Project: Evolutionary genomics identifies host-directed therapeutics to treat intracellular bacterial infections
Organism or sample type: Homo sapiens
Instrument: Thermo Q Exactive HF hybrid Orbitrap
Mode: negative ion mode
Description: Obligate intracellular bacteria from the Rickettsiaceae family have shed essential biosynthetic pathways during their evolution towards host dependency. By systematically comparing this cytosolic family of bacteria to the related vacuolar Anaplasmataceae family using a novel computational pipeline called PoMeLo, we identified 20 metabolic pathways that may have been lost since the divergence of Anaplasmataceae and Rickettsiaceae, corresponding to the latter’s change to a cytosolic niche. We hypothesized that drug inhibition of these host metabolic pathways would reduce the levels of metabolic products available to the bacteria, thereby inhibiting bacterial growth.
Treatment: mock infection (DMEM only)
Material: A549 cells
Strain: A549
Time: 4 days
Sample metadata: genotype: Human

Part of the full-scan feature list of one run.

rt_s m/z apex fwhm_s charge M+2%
136 61.9882 4.8e7 2 - -
136 89.0245 1.7e6 15 - -
138 61.9883 3.4e7 4 - -
141 111.0200 2.4e6 3 - -
143 197.8080 6.8e6 64 - -
143 195.8110 5.4e6 64 - -
143 199.8050 3.2e6 64 - -
146 61.9883 3.5e6 4 - -
146 231.0809 7.2e6 29 - -
146 111.0200 3.8e6 8 1 -
152 91.0038 1.1e7 3 - -
153 129.0557 1.6e6 4 - -
153 91.0037 1.3e7 8 - -
156 61.9882 2.3e6 3 - -
160 131.0349 4.5e6 5 1 -
160 61.9883 2.6e6 3 - -
162 131.0350 5.9e6 4 - -
164 174.0593 1.2e7 21 1 5
164 61.9883 2.6e6 6 - -
164 160.8420 1.9e6 38 1 95
166 130.0509 1.4e6 5 1 -
169 61.9882 2.4e6 4 - -
171 91.0037 1.2e7 11 - -
171 105.0172 3.0e6 18 - -
171 61.9882 2.1e6 2 - -
173 183.0822 7.6e7 10 - -
173 105.0171 3.1e6 6 - -
173 204.0176 2.5e6 34 - -
173 115.9207 1.7e6 62 - -
173 182.0760 1.6e6 10 - -
173 104.0208 1.5e6 6 - -
174 205.0140 3.4e6 34 - -
174 367.1720 3.0e6 7 1 3
175 184.0855 7.5e6 10 1 -
175 139.0924 2.0e6 9 1 -
175 227.0893 1.5e6 10 1 -
175 219.0590 1.8e6 10 1 29
176 135.0106 1.4e6 38 - -
179 105.0172 2.8e6 14 - -
179 61.9883 2.0e6 7 - -
179 133.9917 1.7e6 23 - -
179 104.0208 1.5e6 8 - -
183 190.0543 2.1e6 9 1 5
185 91.0038 1.1e7 2 - -
185 115.9207 1.6e6 23 - -
185 61.9883 2.0e6 5 - -
187 174.0230 3.7e6 15 - -
188 91.0038 8.9e6 4 - -
194 91.0038 1.0e7 2 - -
199 61.9883 1.8e6 5 - -
200 254.0802 2.6e6 8 - -
202 218.1033 2.4e7 8 1 1
202 112.9856 4.8e6 2 - -
202 437.2142 1.7e6 6 1 -
202 89.0244 6.8e6 2 1 -
203 115.0207 2.3e6 2 - -
204 61.9882 1.5e6 24 - -
204 112.9856 4.4e6 5 - -
205 115.0207 5.2e6 2 - -
205 316.1208 1.7e6 5 1 -
207 89.0244 2.5e8 4 - -
209 89.0244 3.4e8 2 1 1
210 89.0244 4.1e8 3 1 1
210 187.0419 4.2e7 11 1 -
210 90.0277 1.6e7 12 1 1
210 186.0455 1.1e7 12 1 27
210 115.0207 7.0e6 11 1 -
210 112.9855 5.0e6 5 - -
210 179.0560 2.1e6 9 1 -
210 161.0262 2.1e6 16 1 -
211 201.0380 2.7e6 16 - -
211 114.0243 1.7e6 17 - -
213 243.9680 3.8e6 20 - -
213 91.0036 1.2e7 2 - -
213 112.9855 5.0e6 2 - -
213 89.0244 3.5e8 3 - -
214 91.0037 1.2e7 3 - -
214 181.0506 2.8e6 11 1 -
216 89.0244 2.6e8 3 - -
218 89.0244 2.2e8 6 - -
221 89.0398 3.8e6 4 - -
221 117.0192 1.9e6 2 - -
221 89.0398 2.9e6 2 - -
223 89.0093 2.5e6 2 1 -
225 89.0244 1.1e8 5 - -
226 117.0192 5.9e7 2 - -
226 231.0444 4.6e6 12 1 -
226 89.0092 2.3e6 4 - -
226 267.0212 1.7e6 12 - -
226 185.0567 1.6e6 11 1 -
227 197.8079 5.2e6 45 - -
227 199.8049 2.4e6 45 - -
228 73.0295 2.3e6 2 - -
230 99.0087 2.9e6 4 1 -
230 257.0279 2.5e6 10 1 -
230 117.0192 1.8e8 7 1 1
230 73.0295 3.6e6 4 - -
230 277.8608 3.0e6 10 - -
230 279.8579 2.8e6 10 1 30
231 89.0244 6.8e7 5 - -
233 116.9963 2.8e6 9 1 -
233 73.0295 3.4e6 4 1 -
235 89.0245 4.8e7 4 1 -
235 195.8108 4.5e6 35 - -
235 116.9950 1.5e6 4 - -
238 91.0037 1.4e7 21 - -
239 89.0245 3.8e7 2 - -
242 115.9207 1.4e6 4 - -
244 117.0193 1.6e7 3 - -
246 78.9189 2.2e6 2 - -
247 89.0244 3.0e7 7 1 1
247 197.0567 2.5e6 12 1 -
247 112.9856 5.7e6 37 - -
247 80.9168 3.1e6 5 - -
250 312.9686 1.4e6 10 1 -
251 78.9189 3.1e6 5 - -
252 80.9168 3.9e6 6 - -
253 241.7579 1.8e6 23 - -
254 78.9189 3.1e6 2 - -
255 80.9168 4.4e6 3 - -
256 117.0193 4.1e6 4 - -
259 91.0037 1.2e7 7 - -
262 78.9189 5.7e6 7 - -
263 80.9168 7.3e6 3 - -
263 285.7077 1.8e6 20 1 84
263 331.6552 1.5e6 9 - -
263 91.0037 1.2e7 3 - -
263 250.7389 1.5e6 13 - -
264 78.9189 5.9e6 1 - -
264 294.6885 1.4e6 7 1 104
265 80.9168 7.5e6 3 - -
265 78.9189 6.3e6 3 - -
268 78.9189 4.5e6 4 - -
272 91.0037 1.2e7 6 - -
273 89.0244 8.0e6 27 - -
273 112.9856 4.1e6 3 - -
276 174.0230 2.5e6 11 1 4
278 171.0663 9.7e6 7 1 1
278 91.0037 1.2e7 2 - -
280 61.9883 1.4e6 2 - -
281 130.0509 7.9e6 3 - -
281 190.9284 1.8e6 92 - -
281 197.8080 1.5e6 14 - -
281 61.9883 1.5e6 2 - -
283 130.0509 8.2e6 5 1 1
284 91.0037 1.2e7 3 - -
285 135.0312 1.3e7 2 - -
287 374.1205 1.5e6 7 1 -
288 112.9856 3.7e6 4 - -
289 135.0312 2.5e7 4 - -
291 91.0037 1.3e7 9 - -
295 91.0037 1.3e7 6 1 -
295 112.9856 3.6e6 3 - -
296 135.0312 3.3e7 8 - -
296 243.0622 2.3e7 15 1 1
296 357.0553 2.5e6 17 1 2
296 290.0713 2.3e6 15 1 -
296 279.0390 1.2e7 16 1 29
297 306.0580 4.8e6 18 - -
297 134.0472 2.3e6 15 - -
297 136.0345 1.8e6 14 - -
297 289.0678 2.1e7 15 - -
297 312.0951 1.7e7 14 1 1
298 302.0662 1.7e6 17 - -
299 91.0037 1.2e7 2 - -
300 112.9856 3.6e6 6 - -
300 747.5668 1.5e6 9 1 12
302 331.0785 3.7e6 9 1 2
302 87.0088 3.8e6 4 - -
304 112.9856 3.3e6 6 - -
304 91.0037 1.2e7 5 - -
307 87.0088 8.8e6 2 - -
310 194.1034 8.6e6 7 1 1
311 87.0088 9.7e6 5 - -
314 87.0088 1.2e7 3 - -
314 91.0037 1.2e7 2 - -
314 112.9856 3.0e6 7 - -
319 87.0088 1.7e7 6 1 1
319 91.0037 1.2e7 5 - -
319 89.0244 3.1e6 4 - -
321 112.9856 3.2e6 7 - -
321 540.3311 2.9e6 5 1 6
322 87.0088 1.4e7 5 - -
322 155.0462 1.9e6 3 - -
323 91.0037 1.3e7 5 - -
323 112.9856 3.3e6 6 - -
323 89.0245 3.0e6 75 - -
326 379.0753 3.2e6 6 1 8
327 189.0339 2.4e7 9 1 4
327 91.0037 1.2e7 3 - -
327 155.0462 3.1e6 7 - -
330 87.0088 4.4e6 2 - -
330 112.9856 3.3e6 6 - -
332 91.0037 1.2e7 3 - -
333 91.0037 1.1e7 3 - -
333 162.8391 2.0e6 8 - -
335 151.0261 9.0e6 3 1 -
335 112.9856 2.9e6 3 - -
335 160.8420 2.3e6 13 1 95
336 91.0037 1.1e7 2 - -
